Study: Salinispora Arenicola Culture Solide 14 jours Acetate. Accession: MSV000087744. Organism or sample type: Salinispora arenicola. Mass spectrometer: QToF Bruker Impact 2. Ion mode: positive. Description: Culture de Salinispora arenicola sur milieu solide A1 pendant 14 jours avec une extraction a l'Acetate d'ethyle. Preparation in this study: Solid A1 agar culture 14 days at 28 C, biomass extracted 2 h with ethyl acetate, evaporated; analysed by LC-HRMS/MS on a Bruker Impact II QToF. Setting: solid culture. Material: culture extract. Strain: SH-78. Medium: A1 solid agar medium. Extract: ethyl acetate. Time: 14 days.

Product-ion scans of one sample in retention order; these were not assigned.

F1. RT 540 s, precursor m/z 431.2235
- ++++, over 50%: 249.051
- +++, 15 to 50%: 95.085 / 105.070 / 109.100 / 151.074
- ++, 4 to 15%: 79.054 / 81.070 / 83.085 / 91.055 / 97.101 / 105.033 / 107.087 / 109.065 / 119.086 / 123.081 / 123.117 / 133.065 / 152.078 / 250.056 / 263.068
- +, up to 4%: 67.054 / 96.090 / 98.985 / 135.080 / 165.092 / 165.163 / 267.060 / 267.070

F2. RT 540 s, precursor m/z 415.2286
- ++++, over 50%: 119.085 / 165.091 / 263.067
- +++, 15 to 50%: 93.070 / 230.116
- ++, 4 to 15%: 79.053 / 81.070 / 91.055 / 97.102 / 105.032 / 105.070 / 109.100 / 120.089 / 121.102 / 123.044 / 123.080 / 137.095 / 147.079 / 147.086 / 151.075 / 166.095 / 231.120 / 249.052 / 264.072 / 277.084
- +, up to 4%: 95.085 / 107.086 / 281.081

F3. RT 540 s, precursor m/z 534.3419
- ++++, over 50%: 232.112 / 534.337
- +++, 15 to 50%: 45.034 / 89.060 / 103.074 / 133.086 / 177.112
- ++, 4 to 15%: 59.049 / 73.028 / 80.054 / 87.045 / 87.062 / 94.070 / 101.060 / 102.067 / 109.076 / 117.091 / 119.085 / 124.081 / 129.090 / 131.088 / 146.094 / 147.101 / 176.128 / 191.126 / 220.153 / 233.113 / 264.182

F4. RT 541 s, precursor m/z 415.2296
- ++++, over 50%: 119.085 / 165.091 / 263.068
- +++, 15 to 50%: 79.054 / 91.053 / 147.081 / 151.074 / 230.118 / 249.053
- ++, 4 to 15%: 55.054 / 83.086 / 93.070 / 95.085 / 97.102 / 98.983 / 105.033 / 105.069 / 107.086 / 109.064 / 109.102 / 120.090 / 123.042 / 123.080 / 137.096 / 148.082 / 166.094 / 230.045 / 264.073

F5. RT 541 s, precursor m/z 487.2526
- ++++, over 50%: 266.153 / 328.150 / 444.246
- +++, 15 to 50%: 81.070 / 95.085 / 96.081 / 114.091 / 133.085 / 214.084 / 248.148 / 249.052 / 267.154 / 382.206 / 383.213 / 426.227 / 443.257 / 469.231
- ++, 4 to 15%: 59.049 / 89.061 / 105.068 / 109.064 / 151.077 / 197.064 / 221.115 / 222.127 / 263.069 / 426.245 / 443.271

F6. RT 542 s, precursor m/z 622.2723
- ++++, over 50%: 89.060 / 133.085 / 151.075
- +++, 15 to 50%: 45.033 / 59.049 / 73.028 / 85.065 / 87.044 / 95.049 / 101.060 / 102.067 / 103.075 / 109.065 / 109.076 / 123.080 / 129.090 / 131.089 / 147.101 / 160.110 / 175.113 / 177.112 / 179.106 / 191.128 / 273.062 / 622.264 / 622.280
- ++, 4 to 15%: 95.085 / 163.113

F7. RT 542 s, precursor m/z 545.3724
- ++++, over 50%: 89.060 / 545.365
- +++, 15 to 50%: 45.033 / 102.067 / 103.075 / 109.076 / 133.086 / 177.112
- ++, 4 to 15%: 59.050 / 73.028 / 80.054 / 85.065 / 87.044 / 87.063 / 94.069 / 101.060 / 117.091 / 124.080 / 129.091 / 131.089 / 134.088 / 138.098 / 147.100 / 151.083 / 153.102 / 168.107 / 173.120 / 191.126

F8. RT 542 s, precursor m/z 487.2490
- ++++, over 50%: 487.245
- +++, 15 to 50%: 266.154
- ++, 4 to 15%: 81.069 / 89.059 / 96.081 / 114.091 / 133.085 / 197.060 / 248.142 / 267.158 / 328.152 / 382.201 / 426.226 / 443.250 / 443.266 / 444.235 / 444.249 / 469.239
- +, up to 4%: 45.033 / 80.054 / 180.101 / 214.086 / 215.073 / 222.126 / 248.158 / 249.053 / 263.068 / 426.250

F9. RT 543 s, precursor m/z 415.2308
- ++++, over 50%: 151.075 / 230.044 / 249.052 / 263.068
- +++, 15 to 50%: 79.054 / 91.054 / 93.070 / 105.070 / 109.065 / 119.085 / 165.090 / 230.117 / 254.079 / 270.076 / 310.106
- ++, 4 to 15%: 95.085 / 97.101 / 98.984 / 107.086 / 109.102 / 111.046 / 123.081 / 133.064 / 231.045 / 250.056 / 255.092 / 271.082 / 328.118

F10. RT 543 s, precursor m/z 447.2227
- ++++, over 50%: 249.052
- +++, 15 to 50%: 79.054 / 95.086 / 97.101 / 105.033 / 105.070 / 151.076 / 163.148 / 181.158 / 263.068
- ++, 4 to 15%: 81.070 / 83.087 / 91.054 / 93.070 / 98.984 / 107.086 / 109.065 / 109.103 / 121.102 / 123.080 / 133.065 / 135.116 / 152.080 / 194.119 / 197.123 / 250.056 / 277.086 / 429.203

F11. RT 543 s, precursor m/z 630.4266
- ++++, over 50%: 45.034 / 89.059 / 133.085
- +++, 15 to 50%: 59.049 / 73.028 / 87.044 / 101.059 / 103.075 / 109.076 / 147.101 / 177.112 / 191.128
- ++, 4 to 15%: 85.065 / 87.062 / 94.070 / 102.068 / 116.083 / 117.090 / 124.081 / 129.091 / 131.088 / 138.096 / 153.101 / 160.109 / 173.116 / 182.123 / 235.153 / 249.168

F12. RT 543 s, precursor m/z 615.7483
- ++++, over 50%: 45.034 / 89.060 / 133.086
- +++, 15 to 50%: 59.049 / 73.028 / 87.044 / 87.062 / 101.060 / 103.075 / 109.076 / 129.091 / 131.088 / 147.101 / 177.112 / 191.128
- ++, 4 to 15%: 85.065 / 94.070 / 102.068 / 116.083 / 124.081 / 138.096 / 145.104 / 153.102 / 160.109 / 173.117 / 182.123 / 205.146 / 235.153

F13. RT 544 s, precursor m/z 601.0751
- ++++, over 50%: 45.033 / 59.049 / 89.060 / 133.086
- +++, 15 to 50%: 73.028 / 87.044 / 87.062 / 101.060 / 102.068 / 103.076 / 109.076 / 116.084 / 131.089 / 147.102 / 153.102 / 160.109 / 177.112 / 191.127 / 205.143
- ++, 4 to 15%: 80.055 / 85.065 / 117.090 / 124.080 / 129.091 / 138.096 / 167.117 / 175.115 / 182.122

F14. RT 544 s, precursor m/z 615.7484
- ++++, over 50%: 45.033 / 89.059 / 133.085
- +++, 15 to 50%: 59.049 / 73.028 / 87.044 / 87.062 / 101.060 / 103.075 / 109.075 / 129.091 / 131.088 / 147.101 / 153.101 / 177.112 / 191.127
- ++, 4 to 15%: 80.054 / 85.064 / 94.070 / 102.067 / 116.083 / 124.081 / 138.097 / 160.109 / 175.114 / 182.122 / 205.144 / 249.168

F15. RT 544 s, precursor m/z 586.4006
- ++++, over 50%: 45.034 / 59.049 / 89.060 / 133.086
- +++, 15 to 50%: 73.028 / 87.044 / 87.062 / 101.060 / 103.075 / 109.076 / 116.083 / 129.091 / 131.089 / 138.096 / 147.101 / 153.101 / 160.110 / 177.112 / 191.127
- ++, 4 to 15%: 57.033 / 85.065 / 94.070 / 102.068 / 145.103 / 167.117 / 182.122 / 205.144 / 249.168

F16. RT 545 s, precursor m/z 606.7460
- ++++, over 50%: 45.034 / 59.049 / 89.060 / 133.086
- +++, 15 to 50%: 73.028 / 87.044 / 87.063 / 101.060 / 102.068 / 103.075 / 109.075 / 129.090 / 131.088 / 147.101 / 160.109 / 177.112 / 191.128
- ++, 4 to 15%: 80.054 / 85.065 / 94.070 / 116.083 / 117.091 / 124.081 / 138.096 / 151.075 / 153.102 / 173.117 / 205.144

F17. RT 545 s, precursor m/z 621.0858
- ++++, over 50%: 45.034 / 59.049 / 89.060 / 133.086
- +++, 15 to 50%: 73.028 / 85.065 / 87.044 / 87.063 / 101.060 / 102.068 / 103.075 / 109.076 / 129.091 / 131.089 / 147.102 / 153.102 / 177.112 / 191.128
- ++, 4 to 15%: 57.033 / 73.065 / 94.071 / 117.091 / 124.081 / 138.097 / 160.110 / 187.115 / 205.142 / 235.155

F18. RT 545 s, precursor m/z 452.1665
- ++++, over 50%: 364.108 / 452.160
- +++, 15 to 50%: 321.101 / 365.111 / 409.154
- ++, 4 to 15%: 98.984 / 294.113 / 322.105 / 351.113 / 351.128 / 394.113 / 410.158
- +, up to 4%: 83.084 / 89.060 / 269.107 / 293.107 / 295.120 / 312.111 / 321.136 / 323.119 / 335.079 / 335.090 / 336.111 / 336.121 / 337.121 / 367.140 / 369.112 / 395.120

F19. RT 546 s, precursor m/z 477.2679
- ++++, over 50%: 211.206 / 249.051
- +++, 15 to 50%: 95.085 / 105.070 / 109.101 / 113.095 / 127.111 / 151.075 / 193.194
- ++, 4 to 15%: 57.070 / 79.054 / 81.070 / 83.085 / 91.055 / 97.100 / 98.985 / 107.085 / 109.065 / 111.117 / 123.080 / 123.117 / 133.064 / 137.131 / 197.117 / 212.208 / 230.118 / 250.056 / 459.251

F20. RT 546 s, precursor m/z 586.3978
- ++++, over 50%: 89.060 / 133.086
- +++, 15 to 50%: 45.034 / 59.049 / 73.028 / 87.044 / 87.062 / 101.060 / 102.068 / 103.076 / 109.076 / 131.089 / 147.101 / 177.113 / 191.127
- ++, 4 to 15%: 80.054 / 85.064 / 94.070 / 116.083 / 117.091 / 124.081 / 129.090 / 138.097 / 153.102 / 160.109 / 205.142 / 220.155 / 235.152

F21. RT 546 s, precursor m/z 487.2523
- ++++, over 50%: 266.153 / 328.155 / 382.203 / 444.236
- +++, 15 to 50%: 89.059 / 95.086 / 96.081 / 99.080 / 114.091 / 141.089 / 151.074 / 167.142 / 180.101 / 197.059 / 215.072 / 221.119 / 241.180 / 248.148 / 249.053 / 251.187 / 267.156 / 310.143 / 383.199 / 426.233 / 443.251 / 443.266 / 444.255 / 469.232

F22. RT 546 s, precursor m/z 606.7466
- ++++, over 50%: 45.034 / 59.049 / 89.060 / 133.085
- +++, 15 to 50%: 73.028 / 85.064 / 87.044 / 87.062 / 101.059 / 102.067 / 103.076 / 109.075 / 129.091 / 131.088 / 138.096 / 147.101 / 151.074 / 177.112 / 191.128
- ++, 4 to 15%: 80.055 / 116.083 / 117.090 / 124.081 / 146.093 / 153.102 / 160.109 / 175.115 / 205.142

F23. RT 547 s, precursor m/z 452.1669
- ++++, over 50%: 364.108 / 452.160
- +++, 15 to 50%: 321.102 / 409.154
- ++, 4 to 15%: 98.984 / 269.115 / 322.105 / 336.110 / 351.113 / 365.108 / 394.117 / 409.167 / 410.152 / 410.170
- +, up to 4%: 89.060 / 97.104 / 133.085 / 268.100 / 269.104 / 293.109 / 294.113 / 294.123 / 312.106 / 323.111 / 323.122 / 326.114 / 337.115 / 366.115

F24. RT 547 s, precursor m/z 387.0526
- ++++, over 50%: 98.984
- +++, 15 to 50%: 59.049 / 174.992
- ++, 4 to 15%: 116.994 / 117.091 / 135.057 / 176.989 / 250.999 / 252.997
- +, up to 4%: 57.033 / 60.053 / 77.014 / 77.060 / 80.974 / 98.963 / 99.082 / 108.046 / 133.068 / 137.054 / 137.062 / 139.014 / 175.127 / 175.139 / 175.996 / 217.168 / 327.006 / 329.010 / 385.265

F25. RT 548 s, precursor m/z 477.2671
- ++++, over 50%: 211.204 / 249.051
- +++, 15 to 50%: 95.085 / 105.069 / 109.064 / 109.100 / 151.075 / 197.114
- ++, 4 to 15%: 55.054 / 57.071 / 79.055 / 81.069 / 83.087 / 97.100 / 98.984 / 107.085 / 111.119 / 113.096 / 114.090 / 123.080 / 123.117 / 127.111 / 133.085 / 177.173 / 193.197 / 195.174 / 250.052 / 294.225

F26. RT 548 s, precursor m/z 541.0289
- ++++, over 50%: 89.059 / 139.015
- +++, 15 to 50%: 45.034 / 59.049 / 87.063 / 133.086 / 177.112 / 215.023
- ++, 4 to 15%: 73.028 / 80.054 / 87.044 / 98.984 / 101.059 / 102.067 / 103.075 / 109.076 / 117.090 / 124.080 / 129.091 / 131.089 / 138.096 / 146.095 / 147.101 / 153.102 / 176.126 / 191.129 / 220.152 / 291.029

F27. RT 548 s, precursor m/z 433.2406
- ++++, over 50%: 249.052
- +++, 15 to 50%: 105.070 / 151.075
- ++, 4 to 15%: 79.054 / 91.054 / 95.086 / 107.085 / 109.065 / 123.081 / 133.065 / 165.090 / 250.056 / 263.067 / 277.082
- +, up to 4%: 55.054 / 81.071 / 93.071 / 97.101 / 98.984 / 111.117 / 119.084 / 123.043 / 137.060 / 152.078 / 179.104 / 264.070 / 267.062 / 415.234

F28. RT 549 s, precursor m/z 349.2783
- ++++, over 50%: 331.262
- +++, 15 to 50%: 105.033 / 303.271 / 332.266
- ++, 4 to 15%: 81.069 / 93.069 / 95.049 / 95.085 / 105.071 / 107.085 / 108.092 / 109.065 / 109.102 / 119.086 / 121.101 / 123.082 / 133.101 / 135.081 / 135.123 / 145.100 / 149.095 / 165.126 / 173.136 / 179.143 / 191.143 / 304.268 / 349.277
- +, up to 4%: 137.098

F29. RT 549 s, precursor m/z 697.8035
- ++++, over 50%: 45.034 / 89.060 / 133.086
- +++, 15 to 50%: 59.049 / 73.028 / 87.044 / 87.062 / 101.060 / 103.075 / 109.076 / 129.091 / 147.101 / 177.113 / 191.127
- ++, 4 to 15%: 85.065 / 94.070 / 102.067 / 117.092 / 124.080 / 131.089 / 131.108 / 138.096 / 153.102 / 158.093 / 173.116 / 175.115 / 221.140 / 235.156

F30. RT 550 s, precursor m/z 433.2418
- ++++, over 50%: 249.052
- +++, 15 to 50%: 105.070 / 151.076
- ++, 4 to 15%: 79.054 / 91.054 / 95.085 / 97.102 / 98.984 / 107.086 / 109.065 / 123.081 / 133.065 / 165.090 / 250.055 / 263.068 / 277.083
- +, up to 4%: 55.054 / 57.034 / 81.070 / 93.069 / 109.100 / 111.117 / 119.085 / 152.080 / 179.008 / 179.110 / 251.062 / 267.062
